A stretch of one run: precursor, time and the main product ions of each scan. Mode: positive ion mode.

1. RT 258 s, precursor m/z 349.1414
272.063;0.07
276.049;0.33
288.084;0.09
300.048;0.09
303.036;0.08
315.072;0.15
318.058;0.19
333.086;0.56
339.134;0.09
349.143;1.00

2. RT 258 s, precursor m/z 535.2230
135.117;0.19
153.129;0.34
177.055;0.17
203.034;1.00
259.099;0.57
269.126;0.39
281.081;0.69
289.154;0.19
299.085;0.22
431.185;0.16

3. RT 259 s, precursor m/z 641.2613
121.066;0.64
121.101;0.58
151.075;0.61
177.055;1.00
207.065;0.60
375.259;0.50
449.296;0.60
581.240;0.60
639.256;0.67
639.288;0.45

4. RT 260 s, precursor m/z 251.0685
107.086;0.06
109.108;0.07
165.088;0.05
170.045;0.07
199.080;0.06
201.008;0.05
206.089;0.06
208.077;0.08
229.081;0.06
251.070;1.00

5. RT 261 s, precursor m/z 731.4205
109.102;0.04
147.045;0.04
175.039;0.20
176.041;0.04
207.066;1.00
208.070;0.12
291.269;0.04
351.106;0.04
369.119;0.19
533.352;0.06

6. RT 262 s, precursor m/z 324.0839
185.061;0.20
211.076;0.20
239.072;0.85
255.067;0.24
271.097;0.90
281.079;1.00
282.085;0.20
285.109;0.53
297.109;0.55
324.088;0.71

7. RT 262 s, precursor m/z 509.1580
99.043;0.06
165.089;0.09
251.068;0.36
265.085;0.06
266.089;0.06
269.078;0.08
281.079;1.00
282.082;0.14
299.091;0.14
507.217;0.24

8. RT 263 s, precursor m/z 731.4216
147.045;0.17
175.038;0.15
207.064;1.00
272.062;0.20
369.120;0.17
381.055;0.14
396.075;0.13
411.106;0.17
465.317;0.13
729.326;0.15

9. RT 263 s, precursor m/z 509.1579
251.069;0.55
252.068;0.08
265.084;0.27
267.102;0.09
269.081;0.12
281.080;1.00
282.090;0.14
283.082;0.12
299.089;0.28
507.213;0.16

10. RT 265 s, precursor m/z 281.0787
129.073;0.10
145.030;0.11
165.068;0.10
166.065;0.09
171.122;0.11
219.083;0.09
236.879;0.10
243.067;0.14
248.120;0.12
281.081;1.00

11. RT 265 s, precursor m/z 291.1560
180.093;0.05
227.054;0.05
229.052;0.07
230.087;0.07
251.069;0.98
261.062;0.07
269.078;0.33
275.200;0.06
281.245;0.08
291.155;1.00

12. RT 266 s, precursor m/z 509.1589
251.068;0.71
265.084;0.09
267.101;0.08
269.083;0.15
279.117;0.08
281.081;1.00
282.081;0.07
289.058;0.08
299.090;0.28
507.228;0.14

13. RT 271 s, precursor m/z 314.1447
98.976;0.04
131.052;0.04
211.078;0.03
220.094;0.03
257.079;0.03
263.085;0.02
283.121;0.04
292.132;0.51
305.138;0.10
314.145;1.00

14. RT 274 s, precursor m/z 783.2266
207.063;0.23
381.054;0.16
395.111;1.00
396.115;0.28
411.103;0.86
412.108;0.15
718.386;0.15
779.382;0.32
780.390;0.25
781.393;0.15

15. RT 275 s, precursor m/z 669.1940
177.056;0.44
207.063;0.16
345.240;0.27
381.058;0.35
382.062;0.19
411.105;1.00
412.113;0.35
441.113;0.52
442.124;0.18
667.335;0.17

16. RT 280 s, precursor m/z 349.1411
120.081;0.05
123.054;0.07
136.014;0.04
197.047;0.18
198.126;0.03
303.063;0.04
307.090;0.04
316.069;0.04
347.115;0.22
349.143;1.00

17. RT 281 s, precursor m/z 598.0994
109.028;0.03
169.063;0.07
296.058;1.00
297.062;0.14
298.056;0.26
332.042;0.06
334.036;0.03
350.048;0.17
352.043;0.08
598.102;0.35

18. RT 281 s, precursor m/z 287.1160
229.080;0.63
255.053;0.56
256.052;0.57
256.106;0.31
266.065;0.30
272.057;0.37
273.062;0.91
275.078;0.78
283.092;0.39
287.120;1.00

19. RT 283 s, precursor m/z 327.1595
211.075;0.07
239.070;0.37
241.049;0.11
255.064;0.09
259.093;0.07
271.098;0.30
285.113;0.21
297.111;0.25
325.125;0.31
327.161;1.00

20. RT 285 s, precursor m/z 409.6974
107.087;0.03
130.067;0.07
155.087;0.03
177.052;0.04
185.117;0.04
267.121;0.03
345.164;0.03
379.091;0.03
388.007;0.04
409.698;1.00

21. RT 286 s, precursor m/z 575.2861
81.032;0.24
243.174;0.39
345.239;0.92
349.142;1.00
405.208;0.28
423.219;0.29
433.202;0.25
451.212;0.30
469.222;0.59
470.222;0.23

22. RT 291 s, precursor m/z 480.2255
149.120;0.04
189.046;0.04
201.142;0.04
220.146;0.04
229.086;0.08
239.150;0.05
251.068;0.94
252.071;0.10
269.076;0.16
480.225;1.00

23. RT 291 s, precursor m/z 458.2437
161.107;0.07
162.092;0.39
176.106;0.11
211.079;0.06
213.055;0.09
229.086;1.00
230.093;0.10
233.165;0.18
336.211;0.23
458.246;0.33

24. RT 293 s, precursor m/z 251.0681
87.008;0.09
160.068;0.11
166.085;0.09
177.059;0.09
196.067;0.16
211.042;0.10
219.044;0.07
227.077;0.08
235.171;0.21
251.071;1.00

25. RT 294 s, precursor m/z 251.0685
107.089;0.10
108.091;0.12
164.990;0.13
172.090;0.12
179.088;0.12
188.102;0.24
195.823;0.13
201.043;0.11
219.041;0.11
251.068;1.00

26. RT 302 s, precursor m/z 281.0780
137.094;0.06
143.075;0.06
163.118;0.06
168.042;0.08
189.022;0.07
195.119;0.07
209.121;0.06
229.089;0.09
234.071;0.07
281.080;1.00

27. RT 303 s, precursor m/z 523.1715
181.101;0.24
265.082;1.00
266.086;0.18
267.104;0.30
281.077;0.64
284.055;0.41
340.115;0.42
461.322;0.56
485.328;0.24
523.168;0.65

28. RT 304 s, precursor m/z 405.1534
183.029;0.11
191.073;0.04
198.053;0.04
208.036;0.06
211.024;0.31
226.048;0.20
241.071;1.00
242.073;0.10
335.125;0.04
405.159;0.69

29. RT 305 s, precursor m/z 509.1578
251.067;0.49
252.069;0.09
265.088;0.12
267.102;0.06
268.095;0.05
269.080;0.14
281.077;1.00
282.084;0.06
283.090;0.10
299.094;0.14

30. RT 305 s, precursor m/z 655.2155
163.148;0.06
165.090;0.06
263.056;0.20
411.103;0.07
425.122;0.37
426.130;0.10
427.137;1.00
428.136;0.31
445.146;0.09
497.108;0.07

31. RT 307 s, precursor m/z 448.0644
88.076;0.02
136.021;0.03
165.977;0.07
194.010;1.00
195.013;0.12
196.005;0.07
281.079;0.48
282.083;0.06
283.080;0.03
448.067;0.36

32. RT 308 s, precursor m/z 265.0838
98.972;0.14
134.057;0.13
147.116;0.12
177.040;0.21
218.065;0.21
229.086;0.14
235.030;0.13
237.054;0.18
257.096;0.13
265.087;1.00

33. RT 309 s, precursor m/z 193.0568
121.008;0.44
128.061;0.81
135.121;0.95
142.044;0.42
150.094;0.39
161.036;0.71
170.041;1.00
179.046;0.80
185.059;0.35
193.057;0.89

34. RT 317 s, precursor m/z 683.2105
157.100;0.03
200.111;0.03
335.055;0.05
365.097;0.16
366.094;0.04
395.076;0.32
396.075;0.04
410.098;0.14
425.121;1.00
426.123;0.12

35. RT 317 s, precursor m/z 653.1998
145.102;0.05
387.163;0.05
395.075;0.23
396.077;0.05
397.081;0.08
398.093;0.08
410.095;0.07
411.109;0.12
425.119;1.00
426.125;0.23

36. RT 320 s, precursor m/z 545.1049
106.036;0.06
145.049;0.04
249.045;0.04
315.121;0.04
318.108;0.03
370.179;0.03
423.066;0.05
424.068;0.05
527.095;0.04
545.106;1.00

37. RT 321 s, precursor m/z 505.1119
105.033;1.00
229.083;0.26
245.113;0.22
251.070;0.83
259.095;0.54
260.101;0.21
269.078;0.21
281.081;0.98
299.099;0.18
374.210;0.18

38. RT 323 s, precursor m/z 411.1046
123.043;0.12
149.095;0.11
229.085;0.13
273.081;0.12
276.068;0.13
304.173;0.12
348.082;0.13
409.132;0.13
409.230;0.26
411.109;1.00

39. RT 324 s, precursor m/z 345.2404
125.057;0.62
143.068;0.22
243.172;1.00
244.173;0.20
261.186;0.21
285.076;0.29
288.052;0.20
313.071;0.35
343.119;0.53
345.238;0.57

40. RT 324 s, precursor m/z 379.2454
173.058;0.09
257.075;0.20
259.094;0.08
266.064;0.11
271.094;0.14
272.109;0.09
274.080;0.11
313.144;0.41
314.147;0.12
379.246;1.00

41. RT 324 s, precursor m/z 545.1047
105.033;0.08
213.049;0.04
259.094;0.05
273.039;0.04
301.044;0.09
423.066;0.18
435.158;0.03
507.491;0.03
527.083;0.04
545.104;1.00

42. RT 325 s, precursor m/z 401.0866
105.032;0.89
259.057;0.14
327.089;0.12
330.071;0.13
355.079;0.14
358.079;0.17
373.091;1.00
374.096;0.18
375.071;0.47
388.125;0.13

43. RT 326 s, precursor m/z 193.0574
76.883;0.21
134.021;0.32
134.054;0.17
135.042;0.22
151.062;0.47
152.031;0.45
161.037;0.31
166.083;0.31
170.042;1.00
179.093;0.22

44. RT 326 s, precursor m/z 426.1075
119.082;0.03
163.070;0.03
192.767;0.04
221.122;0.03
352.137;0.03
361.065;0.03
377.694;0.03
412.078;0.03
419.218;0.03
426.108;1.00

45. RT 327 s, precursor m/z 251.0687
101.983;0.05
122.031;0.07
123.049;0.07
127.018;0.07
130.081;0.06
193.085;0.09
195.065;0.04
246.020;0.05
247.092;0.06
251.068;1.00

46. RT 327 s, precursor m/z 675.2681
349.145;0.52
350.152;0.25
455.128;0.32
482.186;0.22
498.180;0.28
556.205;0.27
629.223;0.87
630.236;0.33
634.263;0.22
675.267;1.00

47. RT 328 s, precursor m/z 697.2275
425.086;0.26
426.091;0.08
440.112;0.09
441.119;0.03
455.133;1.00
456.135;0.22
457.139;0.04
473.145;0.02
496.115;0.02
581.173;0.02

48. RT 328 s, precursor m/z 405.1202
357.058;0.20
368.082;0.12
373.093;0.56
374.096;0.09
375.070;0.55
376.075;0.12
383.109;0.10
390.099;0.11
403.141;0.71
405.119;1.00

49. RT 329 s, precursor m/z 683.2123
425.086;0.21
426.092;0.04
427.095;0.03
440.110;0.15
441.108;0.02
442.118;0.01
455.134;1.00
456.137;0.22
457.143;0.04
474.151;0.01

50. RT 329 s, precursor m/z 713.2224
175.075;0.02
425.086;0.32
426.090;0.04
440.108;0.17
441.113;0.05
455.133;1.00
456.137;0.25
457.138;0.05
473.133;0.02
496.160;0.01

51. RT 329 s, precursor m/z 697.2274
119.086;0.02
425.086;0.36
426.086;0.08
440.109;0.24
441.113;0.03
443.097;0.03
455.133;1.00
456.135;0.24
457.143;0.06
573.168;0.02

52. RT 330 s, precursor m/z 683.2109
425.083;0.17
426.085;0.05
427.103;0.15
428.101;0.04
440.109;0.10
441.107;0.03
455.131;1.00
456.137;0.21
457.134;0.04
473.139;0.03

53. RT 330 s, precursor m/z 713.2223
207.066;0.04
229.084;0.07
425.085;0.27
426.087;0.07
440.104;0.15
455.132;1.00
456.137;0.35
457.137;0.09
496.172;0.05
711.383;0.05

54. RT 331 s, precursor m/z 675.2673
349.140;0.33
350.158;0.14
443.133;0.13
445.186;0.16
472.171;0.14
545.233;0.15
573.232;0.13
633.255;0.41
634.258;0.30
675.265;1.00

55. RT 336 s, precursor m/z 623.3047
323.078;0.04
323.148;1.00
324.150;0.19
325.152;0.06
379.115;0.05
381.094;0.13
395.105;0.08
397.086;0.05
397.129;0.08
419.139;0.05

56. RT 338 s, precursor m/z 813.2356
365.063;0.24
366.067;0.04
373.132;0.01
380.087;0.11
381.090;0.02
395.110;1.00
396.113;0.22
397.117;0.03
441.116;0.08
442.120;0.02

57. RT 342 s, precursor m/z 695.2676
323.147;1.00
324.153;0.23
365.064;0.19
380.091;0.06
395.110;0.63
396.116;0.19
397.114;0.04
437.192;0.09
441.117;0.26
442.122;0.04

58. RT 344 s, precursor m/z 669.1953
243.174;0.04
345.241;0.11
411.067;0.13
411.116;0.04
412.079;0.10
426.097;0.08
427.095;0.03
441.116;1.00
442.120;0.18
443.118;0.05

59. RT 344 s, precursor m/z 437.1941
75.042;0.32
177.090;0.29
200.110;0.28
213.063;0.25
229.086;0.25
380.092;0.46
411.068;1.00
417.060;0.26
426.079;0.46
437.197;0.98

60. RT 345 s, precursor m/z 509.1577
182.104;0.07
251.069;0.65
252.073;0.17
265.084;0.21
266.082;0.09
267.098;0.21
281.079;1.00
282.078;0.09
299.090;0.15
323.157;0.07

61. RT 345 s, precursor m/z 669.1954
81.031;0.05
125.055;0.03
243.172;0.05
345.237;0.13
346.250;0.03
411.070;0.15
426.091;0.05
441.118;1.00
442.121;0.19
444.131;0.04

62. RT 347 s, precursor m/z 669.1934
323.146;0.05
324.142;0.06
345.238;0.10
346.238;0.05
349.144;0.06
411.075;0.05
411.110;0.05
441.116;1.00
442.123;0.18
451.117;0.06

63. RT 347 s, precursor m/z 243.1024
131.049;0.52
159.046;0.07
161.059;0.11
173.059;0.16
185.060;0.12
187.037;0.13
189.055;0.68
190.058;0.13
201.055;0.19
243.103;1.00

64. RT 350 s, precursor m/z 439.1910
131.000;0.06
156.037;0.11
170.997;0.05
191.037;0.04
277.134;0.10
317.176;0.05
358.165;0.40
358.666;0.23
359.170;0.07
439.191;1.00

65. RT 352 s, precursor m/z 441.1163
93.074;0.06
149.016;0.06
156.034;0.06
163.071;0.06
223.094;0.07
304.110;0.06
313.097;0.07
411.069;0.06
439.194;0.49
441.119;1.00

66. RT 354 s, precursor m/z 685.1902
123.042;0.03
245.149;0.03
281.080;0.14
405.122;0.03
427.026;0.02
427.102;1.00
428.104;0.28
429.112;0.05
441.116;0.16
442.125;0.04

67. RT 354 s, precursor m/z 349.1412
93.072;0.05
171.094;0.04
209.084;0.04
259.167;0.04
270.081;0.05
287.107;0.04
292.122;0.04
314.057;0.04
347.254;0.11
349.141;1.00

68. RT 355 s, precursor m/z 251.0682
186.025;0.10
195.065;0.11
200.067;0.10
227.047;0.17
233.119;0.12
234.032;0.15
237.055;0.10
238.083;0.09
249.184;0.15
251.067;1.00

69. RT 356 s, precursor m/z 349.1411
159.044;0.07
208.019;0.04
228.065;0.05
256.962;0.04
267.091;0.04
310.056;0.05
337.077;0.07
346.093;0.12
347.263;0.31
349.143;1.00

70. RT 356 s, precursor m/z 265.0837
136.012;0.13
153.012;0.13
203.029;0.24
205.201;0.14
218.077;0.18
241.053;0.13
250.061;0.21
257.043;0.15
257.060;0.13
265.088;1.00

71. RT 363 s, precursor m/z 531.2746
91.054;0.02
111.044;0.02
119.086;1.00
120.089;0.11
133.065;0.13
135.081;0.03
263.128;0.07
277.140;0.04
397.205;0.03
531.276;0.09

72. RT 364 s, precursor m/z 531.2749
114.065;0.08
116.070;0.12
118.087;0.08
119.085;1.00
120.088;0.12
133.066;0.19
217.121;0.08
263.129;0.15
277.140;0.07
531.276;0.09

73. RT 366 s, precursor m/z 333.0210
141.015;0.09
143.092;0.06
154.002;0.07
175.040;0.14
180.029;0.07
195.027;0.10
291.049;0.10
299.097;0.12
309.071;0.19
333.019;1.00

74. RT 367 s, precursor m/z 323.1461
227.059;0.07
239.070;0.04
255.052;0.19
270.076;1.00
271.086;0.02
281.078;0.15
297.111;0.02
299.087;0.02
321.236;0.04
323.147;0.65

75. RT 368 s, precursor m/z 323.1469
239.075;0.05
245.116;0.04
255.051;0.18
256.053;0.06
270.078;1.00
281.078;0.42
282.083;0.14
285.105;0.07
299.092;0.06
323.147;0.87

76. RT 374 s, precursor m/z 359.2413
125.057;0.06
133.065;0.06
156.037;0.09
157.055;0.05
203.023;0.06
219.020;0.05
277.137;0.08
294.147;0.05
335.044;0.05
359.242;1.00

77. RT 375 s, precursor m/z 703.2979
441.117;0.20
442.117;0.24
483.165;0.14
497.178;0.31
657.254;0.18
658.261;0.24
659.267;0.14
685.284;0.14
700.359;0.38
703.297;1.00

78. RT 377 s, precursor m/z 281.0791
93.072;0.06
120.032;0.05
172.042;0.06
209.077;0.08
213.046;0.06
215.116;0.05
229.049;0.06
259.064;0.06
260.773;0.06
281.082;1.00

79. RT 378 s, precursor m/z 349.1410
93.071;0.10
142.967;0.05
183.069;0.09
199.169;0.14
235.068;0.06
252.195;0.05
275.204;0.09
303.193;0.06
311.088;0.05
349.143;1.00

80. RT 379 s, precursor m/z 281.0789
81.895;0.11
133.063;0.12
165.066;0.10
197.051;0.09
219.109;0.13
220.136;0.10
233.040;0.14
238.107;0.09
277.164;0.11
281.081;1.00

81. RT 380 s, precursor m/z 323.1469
153.069;0.05
159.043;0.04
228.077;0.05
239.070;0.09
271.099;0.08
281.078;0.35
282.082;0.04
297.118;0.11
299.089;0.09
323.147;1.00

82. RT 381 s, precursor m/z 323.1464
164.071;0.03
186.061;0.04
241.052;0.08
271.099;0.07
281.081;0.39
282.084;0.06
297.109;0.09
299.091;0.07
321.243;0.04
323.146;1.00

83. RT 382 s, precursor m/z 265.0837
109.100;0.28
110.112;0.15
141.020;0.11
177.045;0.15
182.055;0.11
203.184;0.39
204.182;0.38
205.089;0.18
244.107;0.11
265.081;1.00

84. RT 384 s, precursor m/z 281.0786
133.064;0.24
147.022;0.11
219.136;0.79
220.138;0.44
221.140;0.13
246.032;0.11
259.109;0.11
272.072;0.13
279.148;0.11
281.076;1.00

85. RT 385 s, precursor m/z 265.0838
134.061;0.08
163.074;0.08
177.053;0.09
181.081;0.09
191.067;0.08
193.050;0.11
200.057;0.08
219.104;0.13
242.128;0.09
265.088;1.00

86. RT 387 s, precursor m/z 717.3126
470.154;0.13
483.163;0.13
485.173;0.11
497.186;0.20
498.187;0.17
671.273;0.14
672.280;0.12
673.278;0.08
699.300;0.10
717.314;1.00

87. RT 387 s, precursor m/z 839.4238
211.056;0.12
229.090;0.12
347.097;0.14
423.202;0.38
502.146;0.17
515.318;0.21
516.323;0.13
566.449;0.16
835.430;0.12
839.423;1.00

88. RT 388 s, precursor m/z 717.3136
483.166;0.16
484.168;0.14
497.183;0.26
498.190;0.12
499.188;0.15
671.274;0.17
672.278;0.25
673.283;0.16
699.297;0.11
717.312;1.00

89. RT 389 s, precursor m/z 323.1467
155.083;0.04
199.153;0.05
213.055;0.04
233.142;0.25
243.103;0.06
281.078;0.30
282.089;0.06
297.112;0.04
321.209;0.05
323.148;1.00

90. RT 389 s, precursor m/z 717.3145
469.153;0.09
470.161;0.13
472.164;0.09
483.150;0.09
485.184;0.09
644.244;0.11
671.273;0.15
672.277;0.25
674.291;0.10
717.312;1.00

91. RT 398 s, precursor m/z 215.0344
115.057;0.03
131.048;0.34
132.053;0.04
139.041;0.02
152.032;0.04
159.044;0.40
160.047;0.06
172.047;0.03
187.042;0.30
215.035;1.00

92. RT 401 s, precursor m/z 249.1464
80.951;0.13
86.103;0.11
107.069;0.23
130.049;0.16
180.962;0.14
191.104;0.15
195.063;0.14
228.098;0.14
238.005;0.15
249.147;1.00

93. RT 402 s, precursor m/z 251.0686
122.096;0.08
123.041;0.08
134.102;0.09
145.025;0.10
176.022;0.08
189.051;0.08
195.066;0.10
207.144;0.08
235.097;0.08
251.068;1.00

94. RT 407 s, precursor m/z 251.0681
115.039;0.10
137.057;0.11
180.074;0.08
193.073;0.07
195.071;0.22
203.067;0.12
209.092;0.11
211.090;0.09
229.096;0.10
251.070;1.00

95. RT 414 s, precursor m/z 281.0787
81.068;0.09
155.085;0.10
169.091;0.21
197.121;0.13
217.094;0.09
218.073;0.11
222.123;0.10
223.099;0.13
228.999;0.13
281.081;1.00

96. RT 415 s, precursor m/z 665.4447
81.032;0.01
159.036;0.02
199.089;0.01
259.098;0.02
293.076;0.01
345.242;0.02
441.121;0.02
471.139;0.01
534.795;0.01
665.445;1.00

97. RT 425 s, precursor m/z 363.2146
121.099;0.07
132.044;0.16
133.048;0.08
164.070;0.16
165.068;0.11
166.084;0.05
175.039;0.06
285.040;0.06
361.240;0.63
363.217;1.00

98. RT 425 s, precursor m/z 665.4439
81.030;0.02
121.065;0.03
137.062;0.02
339.286;0.03
345.236;0.03
431.149;0.03
441.114;0.02
623.242;0.02
649.197;0.03
665.445;1.00

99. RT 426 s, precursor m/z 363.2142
93.069;0.16
131.002;0.12
157.042;0.13
165.069;0.13
175.038;0.14
238.071;0.21
305.253;0.25
339.088;0.13
361.232;1.00
363.218;0.97

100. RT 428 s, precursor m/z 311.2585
80.023;0.51
80.947;0.54
84.959;0.79
97.101;0.59
211.077;0.55
248.061;0.51
257.072;0.51
279.072;0.76
288.086;0.74
290.084;1.00

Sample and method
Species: Citrus sinensis
Mass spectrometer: maXis 4G
Preparation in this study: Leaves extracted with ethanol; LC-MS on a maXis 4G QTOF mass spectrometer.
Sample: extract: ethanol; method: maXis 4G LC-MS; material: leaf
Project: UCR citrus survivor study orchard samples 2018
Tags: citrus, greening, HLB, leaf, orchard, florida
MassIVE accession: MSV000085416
